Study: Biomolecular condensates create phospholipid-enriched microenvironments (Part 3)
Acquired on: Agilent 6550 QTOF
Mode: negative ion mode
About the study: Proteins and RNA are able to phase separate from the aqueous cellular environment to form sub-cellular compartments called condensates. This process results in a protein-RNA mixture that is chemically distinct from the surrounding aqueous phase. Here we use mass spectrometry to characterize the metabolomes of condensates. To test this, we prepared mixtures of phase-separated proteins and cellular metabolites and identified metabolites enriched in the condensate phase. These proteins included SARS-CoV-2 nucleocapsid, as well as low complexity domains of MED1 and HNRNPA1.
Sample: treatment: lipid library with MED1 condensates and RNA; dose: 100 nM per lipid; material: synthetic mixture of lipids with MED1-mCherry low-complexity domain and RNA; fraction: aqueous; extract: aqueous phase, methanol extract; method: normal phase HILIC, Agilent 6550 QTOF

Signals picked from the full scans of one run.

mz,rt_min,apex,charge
994.936,0.13,3.3e3,-
1094.928,0.47,3.0e3,-
1265.978,0.47,2.9e3,-
372.032,0.61,3.6e4,-
170.992,0.61,3.2e4,-
142.996,0.61,2.8e4,-
100.934,0.63,3.3e4,-
226.994,0.63,3.3e4,-
950.157,0.63,3.1e4,-
431.086,0.65,4.0e4,-
171.139,0.65,3.6e4,-
171.068,0.65,3.0e4,-
276.992,0.66,3.2e4,-
326.992,0.66,3.1e4,-
195.906,0.66,2.8e4,-
309.002,0.66,2.7e4,-
154.947,0.68,3.2e4,-
244.989,0.68,3.1e4,-
159.066,0.68,2.9e4,-
373.015,0.70,4.0e4,-
220.989,0.70,3.4e4,-
192.991,0.70,3.0e4,-
307.078,0.70,2.8e4,-
621.130,0.71,3.6e4,-
272.064,0.71,3.2e4,-
135.971,0.71,2.9e4,-
352.217,0.73,3.9e4,-
199.170,0.73,3.6e4,-
919.227,0.73,3.5e4,-
277.180,0.73,3.5e4,-
448.031,0.73,3.5e4,-
143.082,0.75,4.0e4,-
143.108,0.75,3.5e4,-
100.004,0.75,3.5e4,-
157.123,0.76,3.9e4,-
319.114,0.76,2.8e4,-
713.316,0.91,3.6e4,-
731.363,0.94,3.8e4,-
418.974,0.98,3.3e4,-
368.977,0.98,2.9e4,-
619.369,0.99,2.9e4,-
318.981,1.01,3.2e4,-
483.299,1.03,3.4e4,-
609.328,1.08,3.1e4,-
425.108,1.08,2.8e4,-
659.334,1.13,3.4e4,-
152.987,1.14,3.4e4,-
396.145,1.14,2.9e4,-
162.914,1.16,3.2e4,-
437.167,1.16,2.8e4,-
459.148,1.16,2.5e4,-
146.986,1.16,2.5e4,-
307.159,1.16,2.4e4,-
197.049,1.18,3.5e4,-
585.207,1.18,2.8e4,-
211.027,1.18,2.6e4,-
244.988,1.18,2.1e4,-
276.993,1.18,2.1e4,-
982.992,1.18,2.0e4,-
218.986,1.19,3.9e4,-
490.988,1.19,3.8e4,-
130.993,1.19,3.1e4,-
199.027,1.19,2.8e4,-
213.043,1.19,2.8e4,-
373.012,1.19,1.8e4,-
294.983,1.19,1.7e4,-
192.992,1.19,1.7e4,-
341.006,1.19,1.6e4,-
197.012,1.19,1.5e4,-
209.011,1.19,1.5e4,-
409.004,1.19,1.3e4,-
185.012,1.21,4.1e4,-
200.003,1.21,3.3e4,-
447.092,1.21,3.0e4,-
199.061,1.21,2.8e4,-
475.123,1.21,2.8e4,-
217.996,1.21,2.2e4,-
423.940,1.21,2.1e4,-
425.042,1.21,2.1e4,-
195.032,1.21,1.6e4,-
298.035,1.23,4.0e4,-
245.987,1.23,2.6e4,-
239.058,1.23,1.5e4,-
431.095,1.23,1.4e4,-
230.005,1.23,1.2e4,-
323.187,1.24,3.5e4,-
376.058,1.24,3.4e4,-
340.045,1.24,3.1e4,-
591.245,1.24,2.8e4,-
340.004,1.24,2.7e4,-
206.011,1.24,2.6e4,-
347.006,1.24,2.1e4,-
162.020,1.24,2.1e4,-
369.059,1.24,2.0e4,-
252.015,1.24,1.8e4,-
116.928,1.24,1.7e4,-
248.019,1.24,1.7e4,-
448.030,1.24,1.6e4,-
346.006,1.24,1.4e4,-
158.939,1.24,1.4e4,-
155.866,1.26,3.8e4,-
132.901,1.26,2.3e4,-
137.892,1.26,1.7e4,-
234.989,1.27,3.0e4,-
765.367,1.27,2.6e4,-
737.330,1.29,3.3e4,-
1035.994,1.29,2.3e4,-
1209.542,1.29,2.3e4,1
962.326,1.29,2.3e4,-
680.303,1.29,2.3e4,-
720.369,1.29,2.2e4,-
356.171,1.29,1.7e4,-
935.979,1.31,3.7e4,-
785.344,1.31,3.3e4,-
183.003,1.31,2.2e4,-
652.271,1.31,2.2e4,-
935.308,1.31,1.8e4,-
730.292,1.32,3.9e4,-
818.486,1.32,3.8e4,1
724.974,1.32,3.7e4,-
931.038,1.32,2.8e4,-
958.055,1.32,2.7e4,-
562.225,1.32,2.5e4,-
632.204,1.32,2.3e4,-
773.308,1.32,1.9e4,-
742.330,1.32,1.6e4,-
415.208,1.32,1.4e4,-
783.994,1.34,3.9e4,-
702.261,1.34,3.9e4,-
701.251,1.34,3.1e4,-
674.233,1.34,3.1e4,-
745.277,1.34,1.9e4,-
746.287,1.34,1.7e4,-
698.286,1.36,3.8e4,-
564.343,1.36,3.4e4,-
250.145,1.36,2.2e4,-
646.199,1.36,1.7e4,-
159.066,1.36,1.7e4,-
276.998,1.36,1.6e4,-
596.333,1.37,3.4e4,-
481.221,1.37,2.6e4,-
205.160,1.37,2.6e4,-
588.256,1.37,1.8e4,-
459.326,1.37,1.7e4,-
572.260,1.39,2.0e4,-
116.929,1.39,1.8e4,-
334.001,1.41,4.1e4,-
860.533,1.41,2.8e4,1
415.007,1.41,2.7e4,-
530.250,1.41,2.7e4,-
419.229,1.41,2.3e4,-
375.302,1.41,2.0e4,-
397.001,1.41,1.8e4,-
435.224,1.41,1.5e4,-
597.461,1.42,3.4e4,-
355.967,1.42,1.8e4,-
193.087,1.42,1.7e4,-
686.420,1.44,3.3e4,1
714.451,1.44,1.6e4,-
278.153,1.46,4.0e4,-
535.246,1.46,3.2e4,-
289.197,1.46,3.1e4,-
355.061,1.46,2.6e4,-
387.992,1.46,1.9e4,-
280.153,1.46,1.6e4,-
434.267,1.46,1.3e4,-
303.990,1.47,4.1e4,-
269.211,1.47,3.4e4,-
369.300,1.47,2.8e4,-
313.163,1.47,2.5e4,-
362.172,1.47,2.2e4,-
157.123,1.47,2.0e4,-
547.184,1.47,1.7e4,-
407.312,1.47,1.7e4,-
442.212,1.47,1.6e4,-
551.241,1.49,3.1e4,-
377.245,1.49,3.0e4,-
343.134,1.49,2.8e4,-
355.285,1.49,2.7e4,-
488.236,1.49,2.4e4,-
347.198,1.49,2.4e4,-
386.285,1.49,1.5e4,-
387.000,1.49,1.4e4,-
341.269,1.51,4.1e4,-
448.174,1.51,3.9e4,-
207.139,1.51,3.3e4,-
330.161,1.51,3.0e4,-
314.067,1.51,2.8e4,-
390.297,1.51,2.3e4,-
241.144,1.51,2.1e4,-
311.221,1.51,2.0e4,-
219.103,1.51,1.9e4,-
361.144,1.51,1.8e4,-
306.974,1.51,1.8e4,-
354.010,1.51,1.5e4,-
341.195,1.51,1.3e4,-
639.256,1.51,1.3e4,-
313.239,1.52,4.0e4,-
285.207,1.52,3.0e4,-
420.178,1.52,2.8e4,-
349.212,1.52,2.7e4,-
237.149,1.52,1.9e4,-
327.215,1.52,1.5e4,-
321.984,1.52,1.5e4,-
405.012,1.52,1.3e4,-
359.164,1.52,1.3e4,-
324.061,1.54,3.4e4,-
209.155,1.54,3.1e4,-
420.022,1.54,2.9e4,-
223.134,1.54,2.6e4,-
327.254,1.54,2.6e4,-
365.014,1.54,2.4e4,-
118.993,1.54,2.2e4,-
347.007,1.54,2.2e4,-
300.009,1.54,2.2e4,-
402.277,1.54,1.9e4,-
130.993,1.54,1.7e4,-
422.021,1.54,1.7e4,-
393.176,1.54,1.6e4,-
447.031,1.54,1.5e4,-
376.043,1.54,1.5e4,-
359.006,1.54,1.5e4,-
365.207,1.54,1.4e4,-
355.015,1.54,1.3e4,-
180.990,1.54,1.3e4,-
162.983,1.56,3.6e4,-
420.288,1.56,3.5e4,-
363.157,1.56,3.5e4,-
308.186,1.56,3.3e4,-
243.087,1.56,2.1e4,-
276.998,1.56,2.0e4,-
349.141,1.56,2.0e4,-
326.991,1.56,1.8e4,-
273.129,1.56,1.8e4,-
556.288,1.56,1.8e4,-
134.995,1.56,1.7e4,-
287.149,1.56,1.7e4,-
135.971,1.56,1.7e4,-
373.014,1.56,1.6e4,-
201.994,1.56,1.5e4,-
409.004,1.56,1.5e4,-
499.101,1.56,1.3e4,-
289.010,1.56,1.2e4,-
289.169,1.57,3.3e4,-
380.976,1.57,2.7e4,-
288.007,1.57,2.7e4,-
441.024,1.57,2.5e4,-
155.072,1.57,2.4e4,-
307.095,1.57,2.3e4,-
218.942,1.57,2.0e4,-
358.021,1.57,1.7e4,-
433.219,1.57,1.5e4,-
192.992,1.57,1.5e4,-
329.233,1.57,1.5e4,-
294.985,1.57,1.5e4,-
580.093,1.57,1.3e4,-
191.017,1.57,1.1e4,-
431.220,1.59,3.6e4,-
426.995,1.59,3.3e4,-
465.049,1.59,3.2e4,-
273.096,1.59,3.0e4,-
171.067,1.59,2.7e4,-
342.024,1.59,2.5e4,-
365.142,1.59,2.3e4,-
132.954,1.59,2.3e4,-
329.038,1.59,2.2e4,-
658.064,1.59,2.2e4,-
621.129,1.59,2.2e4,-
273.027,1.59,2.1e4,-
255.087,1.59,1.8e4,-
323.092,1.59,1.8e4,-
399.177,1.59,1.6e4,-
199.061,1.59,1.6e4,-
514.036,1.59,1.5e4,-
259.082,1.59,1.4e4,-
140.987,1.59,1.4e4,-
287.113,1.59,1.4e4,-
225.009,1.59,1.4e4,-
457.218,1.59,1.3e4,-
285.133,1.59,1.3e4,-
408.021,1.59,1.3e4,-
335.125,1.59,1.3e4,-
393.017,1.59,1.2e4,-
197.049,1.59,1.2e4,-
341.997,1.61,3.3e4,-
372.932,1.61,2.9e4,-
424.986,1.61,2.8e4,-
261.021,1.61,2.4e4,-
353.137,1.61,2.0e4,-
119.947,1.61,1.3e4,-
335.044,1.62,3.4e4,-
381.009,1.62,3.4e4,-
328.169,1.62,3.3e4,-
594.008,1.62,2.9e4,-
298.034,1.62,2.6e4,-
941.209,1.62,2.4e4,-
257.019,1.62,2.4e4,-
358.055,1.62,2.3e4,-
530.010,1.62,2.2e4,-
248.021,1.62,2.0e4,-
316.040,1.62,2.0e4,-
283.040,1.62,1.8e4,-
448.032,1.62,1.7e4,-
321.109,1.62,1.6e4,-
185.016,1.62,1.6e4,-
197.013,1.62,1.5e4,-
356.032,1.62,1.5e4,-
266.030,1.62,1.4e4,-
346.009,1.62,1.4e4,-
692.400,1.62,1.4e4,-
236.130,1.62,1.3e4,-
245.067,1.62,1.2e4,-
352.980,1.64,3.7e4,-
213.008,1.64,3.1e4,-
366.996,1.64,2.6e4,-
252.017,1.64,2.2e4,-
217.072,1.64,2.1e4,-
325.046,1.64,1.9e4,-
161.021,1.64,1.6e4,-
300.050,1.64,1.4e4,-
708.080,1.64,1.3e4,-
231.088,1.66,1.9e4,-
577.037,1.66,1.8e4,-
649.051,1.69,3.8e4,-
252.942,1.82,4.0e4,-
257.925,1.87,3.4e4,-
261.072,1.87,3.0e4,-
121.030,1.89,3.9e4,-
319.114,1.90,2.9e4,-
225.036,1.94,3.4e4,-
340.046,1.95,3.8e4,-
197.014,1.95,3.3e4,-
296.063,1.95,3.0e4,-
253.145,1.95,2.7e4,-
222.950,1.95,2.6e4,-
329.154,1.97,4.0e4,-
96.960,1.97,3.5e4,-
132.954,1.97,3.2e4,-
245.103,1.97,3.2e4,-
203.059,1.97,2.6e4,-
182.998,1.99,4.0e4,-
298.034,1.99,2.3e4,-
266.030,1.99,2.1e4,-
201.077,2.00,2.7e4,-
235.006,2.00,2.6e4,-
182.022,2.02,3.6e4,-
259.002,2.02,2.0e4,-
328.169,2.04,3.1e4,-
228.161,2.04,2.9e4,-
346.159,2.04,2.9e4,-
325.044,2.04,2.5e4,-
276.932,2.05,3.5e4,-
329.923,2.07,3.4e4,-
693.397,2.07,2.9e4,-
257.925,2.07,2.1e4,-
692.401,2.09,3.3e4,-
252.942,2.09,2.9e4,-
468.051,2.09,2.2e4,-
144.992,2.09,2.2e4,-
162.983,2.09,1.9e4,-
280.151,2.10,2.1e4,-
279.039,2.13,3.3e4,-
248.023,2.15,1.8e4,-
810.565,2.17,1.8e4,-
321.967,2.17,1.7e4,-
218.942,2.19,2.4e4,-
389.193,2.19,2.1e4,-
807.545,2.19,1.8e4,-
809.561,2.25,3.3e4,-
440.872,2.25,1.7e4,-
390.187,2.27,2.7e4,-
193.980,2.37,1.9e4,-
144.971,2.37,1.5e4,-
276.014,2.38,2.6e4,-
195.977,2.38,2.4e4,-
242.132,2.38,1.8e4,-
369.007,2.40,1.8e4,-
327.254,2.40,1.5e4,-
212.033,2.42,3.4e4,-
170.993,2.42,2.3e4,-
404.067,2.42,2.2e4,-
433.218,2.42,1.9e4,-
116.929,2.42,1.5e4,-
72.993,2.42,1.4e4,-
168.935,2.43,1.8e4,-
177.077,2.43,1.3e4,-
138.924,2.45,2.6e4,-
89.970,2.45,2.0e4,-
393.277,2.45,1.5e4,-
222.952,2.45,1.3e4,-
82.962,2.47,3.1e4,-
460.027,2.47,1.7e4,-
388.016,2.48,4.0e4,-
70.946,2.48,2.3e4,-
153.006,2.48,2.3e4,-
87.973,2.50,2.8e4,-
72.943,2.50,1.9e4,-
129.015,2.52,3.4e4,-
315.166,2.53,3.8e4,-
197.974,2.53,1.1e4,-
